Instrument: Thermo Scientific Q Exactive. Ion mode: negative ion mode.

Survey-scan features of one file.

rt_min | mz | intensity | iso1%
13.99 | 97.977 | 2.6e5 | -
13.99 | 444.032 | 2.4e5 | -
13.99 | 784.787 | 2.1e5 | -
13.99 | 492.836 | 2.1e5 | -
13.99 | 356.940 | 1.9e5 | -
13.99 | 328.900 | 1.7e5 | -
13.99 | 590.811 | 1.7e5 | -
13.99 | 448.846 | 1.6e5 | -
13.99 | 651.095 | 1.6e5 | -
13.99 | 356.922 | 1.5e5 | -
13.99 | 215.014 | 1.2e5 | -
13.99 | 116.959 | 1.2e5 | -
13.99 | 606.862 | 1.1e5 | -
14.02 | 346.055 | 8.7e5 | 9
14.02 | 588.833 | 6.5e5 | -
14.02 | 526.823 | 5.9e5 | -
14.02 | 430.844 | 5.8e5 | -
14.02 | 137.996 | 5.8e5 | -
14.02 | 212.957 | 5.7e5 | -
14.02 | 484.813 | 4.1e5 | -
14.02 | 232.884 | 3.8e5 | -
14.02 | 256.947 | 3.8e5 | -
14.02 | 98.964 | 3.7e5 | -
14.02 | 97.959 | 3.5e5 | -
14.02 | 350.869 | 3.5e5 | -
14.02 | 134.916 | 3.3e5 | -
14.02 | 234.891 | 2.9e5 | -
14.02 | 143.970 | 2.9e5 | -
14.02 | 386.836 | 2.9e5 | -
14.02 | 406.772 | 2.9e5 | -
14.02 | 552.876 | 2.8e5 | -
14.02 | 468.781 | 2.8e5 | -
14.02 | 613.139 | 2.7e5 | -
14.02 | 196.935 | 2.5e5 | -
14.02 | 624.800 | 2.5e5 | -
14.02 | 274.177 | 2.2e5 | -
14.02 | 268.947 | 2.1e5 | -
14.02 | 394.859 | 2.1e5 | -
14.02 | 160.949 | 2.0e5 | -
14.02 | 528.821 | 1.9e5 | -
14.02 | 79.957 | 1.9e5 | -
14.02 | 430.826 | 1.9e5 | -
14.02 | 650.853 | 1.8e5 | -
14.02 | 296.882 | 1.7e5 | -
14.02 | 604.864 | 1.7e5 | -
14.02 | 236.861 | 1.6e5 | -
14.02 | 289.995 | 1.5e5 | -
14.02 | 511.147 | 1.4e5 | -
14.02 | 239.958 | 1.3e5 | -
14.02 | 454.880 | 1.2e5 | -
14.02 | 401.130 | 1.2e5 | -
14.02 | 454.918 | 1.1e5 | -
14.02 | 338.929 | 1.1e5 | -
14.02 | 116.978 | 1.1e5 | -
14.05 | 96.991 | 5.7e5 | -
14.05 | 171.006 | 4.3e5 | -
14.05 | 252.892 | 3.9e5 | -
14.05 | 174.016 | 3.2e5 | -
14.05 | 744.956 | 2.1e5 | -
14.05 | 288.859 | 1.6e5 | -
14.05 | 294.911 | 1.5e5 | -
14.05 | 582.790 | 1.5e5 | -
14.05 | 334.838 | 1.4e5 | -
14.05 | 352.212 | 1.4e5 | -
14.05 | 341.109 | 1.3e5 | -
14.05 | 388.911 | 1.3e5 | -
14.05 | 173.008 | 1.1e5 | -
14.05 | 254.840 | 1.1e5 | -
14.08 | 568.057 | 5.6e5 | 35
14.08 | 392.017 | 5.1e5 | -
14.08 | 606.013 | 4.1e5 | -
14.08 | 798.032 | 3.9e5 | -
14.08 | 707.000 | 3.8e5 | -
14.08 | 603.003 | 3.6e5 | -
14.08 | 858.054 | 3.1e5 | -
14.08 | 700.056 | 3.0e5 | -
14.08 | 570.064 | 2.5e5 | -
14.08 | 154.002 | 2.3e5 | -
14.08 | 543.934 | 1.9e5 | -
14.08 | 76.039 | 1.2e5 | -
14.10 | 540.052 | 8.8e5 | -
14.10 | 565.047 | 7.4e5 | 23
14.10 | 323.028 | 5.9e5 | -
14.10 | 252.485 | 5.5e5 | -
14.10 | 376.022 | 5.4e5 | -
14.10 | 578.008 | 3.3e5 | -
14.10 | 300.049 | 2.9e5 | -
14.10 | 304.060 | 2.8e5 | -
14.10 | 413.978 | 2.7e5 | -
14.10 | 505.978 | 2.3e5 | -
14.13 | 93.046 | 8.8e5 | -
14.13 | 158.939 | 8.3e5 | -
14.13 | 375.038 | 6.2e5 | -
14.13 | 376.906 | 5.1e5 | -
14.13 | 110.072 | 4.5e5 | -
14.13 | 463.977 | 4.5e5 | -
14.13 | 201.071 | 4.3e5 | -
14.13 | 314.896 | 2.7e5 | -
14.13 | 337.054 | 2.6e5 | -
14.13 | 216.919 | 2.6e5 | -
14.13 | 490.914 | 2.5e5 | -
14.13 | 155.059 | 2.5e5 | -
14.13 | 474.883 | 2.5e5 | -
14.13 | 239.016 | 2.2e5 | -
14.13 | 298.114 | 2.1e5 | -
14.13 | 196.074 | 1.9e5 | -
14.13 | 276.972 | 1.9e5 | -
14.13 | 532.924 | 1.7e5 | -
14.13 | 463.036 | 1.7e5 | -
14.13 | 238.959 | 1.6e5 | -
14.13 | 307.114 | 1.5e5 | -
14.13 | 256.086 | 1.5e5 | -
14.13 | 96.976 | 1.4e5 | -
14.13 | 192.957 | 1.4e5 | -
14.13 | 162.893 | 1.3e5 | -
14.13 | 290.099 | 1.2e5 | -
14.13 | 272.088 | 1.1e5 | -
14.13 | 124.007 | 1.1e5 | -
14.13 | 121.040 | 1.1e5 | -
14.13 | 109.040 | 1.1e5 | -
14.13 | 135.023 | 1.1e5 | -
14.15 | 333.059 | 7.8e5 | -
14.15 | 284.098 | 4.8e5 | -
14.15 | 154.123 | 3.2e5 | -
14.15 | 535.083 | 2.7e5 | -
14.15 | 215.032 | 2.6e5 | -
14.15 | 196.994 | 2.6e5 | -
14.15 | 179.132 | 2.5e5 | -
14.15 | 178.963 | 2.5e5 | -
14.15 | 287.099 | 2.3e5 | -
14.15 | 125.024 | 2.3e5 | -
14.15 | 593.049 | 2.1e5 | -
14.15 | 117.928 | 1.9e5 | -
14.15 | 296.958 | 1.9e5 | -
14.15 | 280.927 | 1.8e5 | -
14.15 | 251.989 | 1.8e5 | -
14.15 | 166.983 | 1.7e5 | -
14.15 | 360.048 | 1.7e5 | -
14.15 | 119.976 | 1.4e5 | -
14.15 | 335.063 | 1.3e5 | -
14.15 | 115.920 | 1.3e5 | -
14.15 | 288.083 | 1.2e5 | -
14.18 | 196.983 | 7.8e5 | -
14.18 | 360.932 | 7.5e5 | -
14.18 | 744.104 | 6.9e5 | 27
14.18 | 328.058 | 4.9e5 | -
14.18 | 442.935 | 4.6e5 | -
14.18 | 474.940 | 3.9e5 | -
14.18 | 87.009 | 3.9e5 | -
14.18 | 516.950 | 3.4e5 | -
14.18 | 261.059 | 3.3e5 | -
14.18 | 359.064 | 2.5e5 | -
14.18 | 200.945 | 2.2e5 | -
14.18 | 826.107 | 1.8e5 | -
14.18 | 265.074 | 1.7e5 | -
14.18 | 242.051 | 1.6e5 | -
14.18 | 545.980 | 1.5e5 | -
14.18 | 176.983 | 1.3e5 | -
14.18 | 240.973 | 1.1e5 | -
14.21 | 458.966 | 8.5e5 | -
14.21 | 524.937 | 6.3e5 | -
14.21 | 180.041 | 6.0e5 | -
14.21 | 157.055 | 5.7e5 | -
14.21 | 585.046 | 5.3e5 | -
14.21 | 120.016 | 4.9e5 | -
14.21 | 303.011 | 4.1e5 | -
14.21 | 607.027 | 4.1e5 | -
14.21 | 121.014 | 4.0e5 | -
14.21 | 300.001 | 3.7e5 | -
14.21 | 197.048 | 3.7e5 | -
14.21 | 297.106 | 3.5e5 | -
14.21 | 579.026 | 3.4e5 | -
14.21 | 181.035 | 3.4e5 | -
14.21 | 286.973 | 3.1e5 | -
14.21 | 292.020 | 3.1e5 | -
14.21 | 601.008 | 2.9e5 | -
14.21 | 289.010 | 2.9e5 | -
14.21 | 156.028 | 2.8e5 | -
14.21 | 412.166 | 2.7e5 | -
14.21 | 176.044 | 2.7e5 | -
14.21 | 384.950 | 2.7e5 | -
14.21 | 137.027 | 2.4e5 | -
14.21 | 204.970 | 2.3e5 | -
14.21 | 302.947 | 1.9e5 | -
14.21 | 622.914 | 1.9e5 | -
14.21 | 546.074 | 1.8e5 | -
14.21 | 319.088 | 1.7e5 | -
14.21 | 100.009 | 1.6e5 | -
14.21 | 227.065 | 1.6e5 | -
14.21 | 118.975 | 1.6e5 | -
14.21 | 119.058 | 1.6e5 | -
14.21 | 584.958 | 1.5e5 | -
14.21 | 260.998 | 1.5e5 | -
14.21 | 301.506 | 1.3e5 | -
14.21 | 117.001 | 1.1e5 | -
14.23 | 142.996 | 8.0e5 | -
14.23 | 606.941 | 5.3e5 | 16
14.23 | 688.944 | 4.8e5 | -
14.23 | 435.151 | 4.7e5 | -
14.23 | 318.068 | 3.9e5 | -
14.23 | 268.041 | 3.5e5 | -
14.23 | 120.020 | 3.3e5 | -
14.23 | 350.044 | 3.0e5 | -
14.23 | 598.953 | 2.9e5 | -
14.23 | 540.969 | 2.8e5 | -
14.23 | 630.959 | 2.8e5 | -
14.23 | 201.020 | 2.7e5 | -
14.23 | 629.010 | 2.7e5 | -
14.23 | 258.047 | 2.5e5 | -
14.23 | 466.953 | 2.4e5 | -
14.23 | 548.956 | 2.2e5 | -
14.23 | 340.050 | 1.6e5 | -
14.23 | 696.931 | 1.5e5 | -
14.23 | 224.999 | 1.3e5 | -
14.25 | 447.062 | 8.8e5 | -
14.25 | 664.982 | 6.4e5 | -
14.25 | 448.003 | 5.0e5 | -
14.25 | 495.172 | 3.9e5 | -
14.25 | 530.006 | 3.4e5 | -
14.25 | 282.056 | 2.6e5 | -
14.25 | 852.949 | 2.6e5 | -
14.25 | 712.961 | 2.4e5 | -
14.25 | 612.009 | 2.1e5 | -
14.25 | 364.059 | 2.0e5 | -
14.25 | 410.061 | 2.0e5 | -
14.25 | 378.955 | 1.8e5 | -
14.25 | 352.145 | 1.8e5 | -
14.25 | 202.015 | 1.5e5 | -
14.26 | 180.037 | 4.2e5 | -
14.26 | 568.984 | 3.2e5 | -
14.26 | 577.175 | 2.9e5 | -
14.26 | 606.998 | 2.9e5 | -
14.26 | 934.952 | 2.0e5 | -
14.28 | 122.022 | 6.6e5 | -
14.28 | 450.979 | 4.9e5 | -
14.28 | 746.985 | 4.8e5 | -
14.28 | 770.947 | 4.1e5 | -
14.28 | 680.957 | 3.5e5 | -
14.28 | 623.981 | 3.3e5 | -
14.28 | 649.099 | 1.5e5 | -
14.28 | 141.235 | 1.4e5 | -
14.30 | 614.985 | 4.6e5 | -
14.30 | 368.976 | 4.5e5 | -
14.30 | 532.982 | 4.4e5 | -
14.30 | 593.025 | 3.2e5 | -
14.30 | 762.959 | 3.1e5 | -
14.30 | 432.045 | 3.0e5 | -
14.30 | 141.052 | 2.5e5 | -
14.30 | 307.997 | 2.4e5 | -
14.30 | 671.081 | 2.2e5 | -
14.30 | 514.048 | 1.8e5 | -
14.30 | 228.118 | 1.7e5 | -
14.32 | 544.038 | 5.2e5 | -
14.32 | 693.064 | 3.8e5 | -
14.32 | 626.041 | 3.7e5 | -
14.32 | 857.068 | 2.1e5 | -
14.32 | 837.975 | 2.0e5 | -
14.32 | 658.975 | 2.0e5 | -
14.34 | 775.066 | 3.9e5 | -
14.34 | 503.036 | 2.6e5 | -
14.34 | 764.050 | 2.3e5 | -
14.34 | 203.032 | 2.0e5 | -
14.34 | 514.028 | 1.8e5 | -
14.37 | 358.953 | 3.6e5 | -
14.37 | 708.044 | 3.1e5 | -
14.37 | 282.975 | 2.6e5 | -
14.37 | 344.019 | 2.5e5 | -
14.37 | 306.066 | 2.5e5 | -
14.37 | 614.061 | 2.5e5 | -
14.37 | 347.045 | 2.4e5 | -
14.37 | 614.019 | 2.2e5 | -
14.37 | 817.942 | 2.2e5 | -
14.37 | 585.541 | 2.1e5 | -
14.37 | 191.020 | 2.1e5 | -
14.37 | 696.065 | 1.9e5 | -
14.37 | 609.959 | 1.7e5 | -
14.39 | 713.958 | 6.1e5 | -
14.39 | 480.023 | 4.6e5 | -
14.39 | 667.042 | 4.0e5 | -
14.39 | 96.938 | 3.2e5 | -
14.39 | 283.028 | 3.1e5 | -
14.39 | 263.475 | 2.9e5 | -
14.39 | 693.963 | 2.7e5 | -
14.39 | 96.999 | 2.3e5 | -
14.39 | 532.015 | 2.2e5 | -
14.39 | 468.446 | 1.9e5 | -
14.41 | 631.954 | 8.2e5 | -
14.41 | 264.016 | 7.6e5 | -
14.41 | 626.943 | 6.5e5 | -
14.41 | 505.988 | 5.7e5 | -
14.41 | 923.098 | 4.7e5 | -
14.41 | 194.946 | 4.7e5 | -
14.41 | 439.022 | 4.6e5 | -
14.41 | 265.042 | 4.5e5 | -
14.41 | 276.949 | 4.1e5 | -
14.41 | 347.020 | 3.1e5 | -
14.41 | 627.975 | 2.9e5 | -
14.41 | 521.024 | 2.8e5 | -
14.41 | 561.482 | 2.6e5 | -
14.41 | 812.930 | 2.6e5 | -
14.41 | 795.962 | 1.4e5 | -
14.43 | 568.009 | 9.1e5 | -
14.43 | 280.978 | 8.7e5 | -
14.43 | 544.940 | 7.9e5 | -
14.43 | 588.904 | 6.1e5 | -
14.43 | 242.965 | 5.5e5 | -
14.43 | 402.916 | 5.3e5 | -
14.43 | 506.900 | 5.0e5 | -
14.43 | 216.928 | 4.9e5 | -
14.43 | 484.919 | 4.8e5 | -
14.43 | 566.922 | 4.4e5 | -
14.43 | 320.913 | 4.4e5 | -
14.43 | 424.898 | 4.4e5 | -
14.43 | 730.927 | 4.4e5 | -
14.43 | 98.974 | 4.0e5 | -
14.43 | 708.946 | 4.0e5 | -
14.43 | 648.925 | 3.9e5 | -
14.43 | 662.961 | 3.5e5 | -
14.43 | 520.481 | 3.1e5 | -
14.43 | 200.972 | 3.0e5 | -
14.43 | 684.488 | 2.8e5 | -
14.43 | 521.969 | 2.8e5 | -
14.43 | 573.017 | 2.7e5 | -
14.43 | 424.981 | 2.6e5 | -
14.43 | 594.989 | 2.6e5 | -
14.43 | 488.983 | 2.3e5 | -
14.43 | 143.108 | 2.1e5 | -
14.43 | 860.994 | 1.3e5 | -
14.45 | 529.969 | 6.2e5 | -
14.45 | 670.906 | 5.7e5 | -
14.45 | 468.712 | 5.7e5 | -
14.45 | 198.975 | 5.3e5 | -
14.45 | 411.990 | 4.4e5 | -
14.45 | 498.956 | 4.4e5 | -
14.45 | 602.483 | 4.3e5 | -
14.45 | 342.895 | 4.1e5 | -
14.45 | 686.476 | 3.8e5 | -
14.45 | 693.976 | 3.4e5 | -
14.45 | 591.949 | 3.1e5 | -
14.45 | 643.486 | 2.8e5 | -
14.45 | 438.478 | 2.7e5 | -
14.45 | 479.479 | 2.4e5 | -
14.45 | 740.975 | 2.1e5 | -
14.45 | 790.948 | 1.4e5 | -
14.47 | 562.971 | 5.2e5 | 46
14.47 | 144.024 | 3.7e5 | -
14.47 | 570.986 | 3.2e5 | -
14.47 | 155.032 | 3.0e5 | -
14.47 | 581.459 | 1.2e5 | -
14.47 | 198.917 | 1.1e5 | -
14.49 | 487.000 | 6.7e5 | -
14.49 | 752.910 | 4.3e5 | -
14.49 | 551.450 | 4.2e5 | -
14.49 | 894.933 | 3.5e5 | -
14.49 | 779.960 | 3.5e5 | -
14.49 | 926.966 | 3.3e5 | -
14.49 | 709.979 | 3.2e5 | -
14.49 | 775.967 | 2.8e5 | -
14.49 | 861.962 | 2.4e5 | -
14.49 | 633.543 | 2.3e5 | -
14.49 | 976.935 | 1.2e5 | -
14.49 | 78.981 | 1.1e5 | -
14.49 | 178.897 | 1.1e5 | -
14.51 | 362.981 | 8.9e5 | -
14.51 | 960.964 | 8.6e5 | -
14.51 | 603.972 | 7.4e5 | 43
14.51 | 444.984 | 7.0e5 | -
14.51 | 836.978 | 5.9e5 | -
14.51 | 591.991 | 5.2e5 | -
14.51 | 817.008 | 5.1e5 | -
14.51 | 735.005 | 3.2e5 | -
14.51 | 645.474 | 3.1e5 | -
14.51 | 225.994 | 3.0e5 | -
14.51 | 705.983 | 2.9e5 | -
14.51 | 652.960 | 2.8e5 | -
14.51 | 734.962 | 2.8e5 | -
14.51 | 820.961 | 2.8e5 | -
14.51 | 260.892 | 2.5e5 | -
14.51 | 530.969 | 2.5e5 | -
14.51 | 633.955 | 2.5e5 | -
14.51 | 471.008 | 2.4e5 | -
14.51 | 902.960 | 1.9e5 | -
14.51 | 755.957 | 1.8e5 | -
14.51 | 198.074 | 1.4e5 | -
14.53 | 726.977 | 8.8e5 | -
14.53 | 767.979 | 8.2e5 | -
14.53 | 694.003 | 5.2e5 | -
14.53 | 621.961 | 4.8e5 | -
14.53 | 580.959 | 4.8e5 | -
14.53 | 977.019 | 4.4e5 | -
14.53 | 608.990 | 4.1e5 | -
14.53 | 890.981 | 4.0e5 | -
14.53 | 696.988 | 4.0e5 | -
14.53 | 727.478 | 3.4e5 | -
14.53 | 828.988 | 3.2e5 | -
14.53 | 674.495 | 3.1e5 | -
14.53 | 809.482 | 2.5e5 | -
14.53 | 429.023 | 2.5e5 | -
14.53 | 850.483 | 1.5e5 | -
14.53 | 141.123 | 1.4e5 | -
